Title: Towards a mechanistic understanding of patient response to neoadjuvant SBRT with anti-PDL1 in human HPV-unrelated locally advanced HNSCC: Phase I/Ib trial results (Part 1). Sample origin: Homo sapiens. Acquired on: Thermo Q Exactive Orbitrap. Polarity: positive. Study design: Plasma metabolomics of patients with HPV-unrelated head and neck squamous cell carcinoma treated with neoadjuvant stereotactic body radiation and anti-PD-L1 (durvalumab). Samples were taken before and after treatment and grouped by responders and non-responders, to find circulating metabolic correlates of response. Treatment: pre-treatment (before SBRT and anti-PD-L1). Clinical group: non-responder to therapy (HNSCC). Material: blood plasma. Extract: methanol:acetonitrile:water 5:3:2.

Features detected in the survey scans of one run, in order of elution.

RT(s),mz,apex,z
89,98.014,2.5e4,-
89,165.091,2.3e4,-
90,100.510,2.4e4,-
90,133.050,2.2e4,-
90,200.201,2.0e4,-
92,113.071,3.0e5,-
92,628.194,2.9e5,-
92,176.972,2.3e5,-
92,555.176,2.0e5,-
92,200.972,1.7e5,-
92,102.536,1.2e5,-
92,130.966,1.1e5,-
92,184.985,9.4e4,-
92,263.087,7.8e4,-
92,233.138,7.2e4,-
92,332.119,6.2e4,-
92,156.966,5.1e4,-
92,199.169,4.5e4,-
92,167.977,3.8e4,-
92,168.016,3.8e4,-
92,164.070,3.5e4,-
92,88.113,3.5e4,-
92,131.070,3.1e4,-
92,106.050,3.1e4,-
92,129.091,2.9e4,-
92,147.113,2.8e4,-
92,171.076,2.6e4,-
92,85.085,2.6e4,-
92,129.074,2.3e4,-
92,209.153,2.2e4,-
92,71.030,2.1e4,-
92,171.993,2.7e5,-
92,279.159,2.6e5,-
92,186.956,2.5e5,-
92,139.982,2.5e5,-
92,111.056,1.6e5,-
92,129.055,1.3e5,-
92,146.117,1.2e5,-
92,221.051,1.0e5,-
92,156.042,7.6e4,-
92,360.150,5.1e4,-
92,215.043,3.5e4,-
92,261.039,3.3e4,-
92,130.159,2.8e4,-
92,190.107,2.6e4,-
92,205.107,2.6e4,-
92,181.988,2.5e4,-
92,263.149,2.4e4,-
92,129.102,2.3e4,-
92,105.091,2.0e4,-
92,204.123,1.9e4,-
92,99.045,1.4e5,-
92,162.998,5.2e4,-
92,237.221,2.4e4,-
92,109.065,2.4e4,-
94,153.055,2.3e4,-
94,520.139,2.2e4,-
94,89.072,2.6e4,-
94,200.128,2.3e4,-
95,154.967,2.8e4,-
95,125.038,2.7e4,-
95,96.961,2.6e4,-
95,107.086,2.5e4,-
95,244.014,1.0e5,-
95,323.980,8.4e4,-
95,209.153,2.3e4,-
95,71.050,2.3e4,-
95,73.029,2.0e4,-
96,389.973,2.9e4,-
96,297.019,2.7e4,-
96,179.107,2.4e4,-
96,269.247,2.3e4,-
96,170.045,4.4e4,-
96,309.986,3.6e4,-
96,184.097,3.2e4,-
96,324.001,2.0e4,-
97,544.071,3.2e4,-
97,130.123,3.2e4,-
97,188.128,3.1e4,-
97,325.977,3.0e4,-
97,211.169,2.8e4,-
97,305.030,2.7e4,-
97,263.149,2.6e4,-
97,382.989,3.0e4,-
97,216.048,2.5e4,-
97,207.032,3.4e4,-
98,667.175,2.7e4,-
98,595.136,2.2e4,-
98,253.216,2.2e4,-
99,121.040,4.7e4,-
99,193.034,2.0e4,-
99,204.967,4.6e4,-
99,110.072,2.6e4,-
99,241.179,2.4e4,-
99,594.157,2.2e4,-
100,194.117,2.5e5,-
100,306.014,3.7e4,-
100,245.186,4.2e4,-
100,210.112,4.0e4,-
100,116.002,2.9e4,-
100,71.050,2.6e4,-
100,97.065,2.6e4,-
100,117.074,2.4e4,-
101,222.112,2.5e4,-
101,129.102,6.1e4,-
101,90.508,2.7e4,-
101,120.066,3.3e4,-
102,381.986,2.8e5,-
102,367.991,2.2e5,-
102,137.987,2.1e5,-
102,522.089,1.6e5,1
102,176.055,1.5e5,-
102,217.082,1.5e5,-
102,342.015,1.4e5,-
102,160.080,1.4e5,-
102,434.169,1.3e5,1
102,257.074,1.2e5,-
102,227.983,1.1e5,-
102,354.040,1.0e5,-
102,324.217,9.9e4,-
102,383.982,9.6e4,-
102,369.024,9.6e4,-
102,305.086,9.5e4,-
102,370.023,8.6e4,-
102,196.154,7.8e4,-
102,464.083,7.0e4,-
102,355.025,7.0e4,-
102,703.213,6.9e4,-
102,227.064,6.9e4,-
102,363.035,6.8e4,-
102,657.226,6.7e4,-
102,509.189,6.7e4,-
102,122.097,6.3e4,-
102,208.133,5.5e4,-
102,190.993,4.9e4,-
102,197.992,4.9e4,-
102,168.016,4.4e4,-
102,388.046,3.9e4,-
102,166.097,3.6e4,-
102,513.094,3.3e4,-
102,225.185,3.0e4,-
102,127.058,2.8e4,-
102,184.060,2.6e4,-
102,166.086,2.4e5,-
102,828.255,2.1e5,-
102,276.004,7.2e4,-
102,168.123,4.3e4,-
102,240.180,1.4e5,-
102,192.138,1.1e5,-
102,120.081,1.1e5,-
102,217.104,9.9e4,-
102,230.186,6.2e4,-
102,247.129,5.8e4,-
102,209.053,5.6e4,-
102,95.061,5.5e4,-
102,178.991,4.4e4,-
102,133.097,4.0e4,-
102,140.034,3.4e4,-
103,125.107,1.6e5,-
103,296.149,1.5e5,-
103,143.118,8.6e4,-
103,207.110,7.3e4,-
103,268.978,4.2e4,-
103,299.257,3.4e4,-
103,297.082,3.1e5,-
103,550.099,3.0e5,-
103,304.175,2.2e5,-
103,219.043,2.1e5,-
103,276.180,1.9e5,-
103,284.206,1.9e5,-
103,629.195,1.8e5,-
103,582.207,1.7e5,-
103,219.123,1.6e5,-
103,630.192,1.6e5,1
103,298.186,1.3e5,-
103,556.173,1.2e5,-
103,583.207,1.1e5,1
103,89.060,8.1e4,-
103,73.533,7.3e4,-
103,150.128,7.2e4,-
103,289.049,6.9e4,-
103,133.085,6.7e4,-
103,156.102,6.3e4,-
103,317.084,6.0e4,-
103,127.112,5.6e4,-
103,151.075,5.1e4,-
103,151.112,5.0e4,-
103,285.040,4.9e4,-
103,170.117,4.8e4,-
103,88.113,4.4e4,-
103,263.149,3.9e4,-
103,170.060,3.1e5,-
103,316.175,3.1e5,-
103,151.096,2.9e5,-
103,102.128,2.6e5,-
103,88.040,2.6e5,-
103,389.111,2.2e5,-
103,147.076,2.0e5,-
103,143.073,1.9e5,-
103,102.536,1.9e5,-
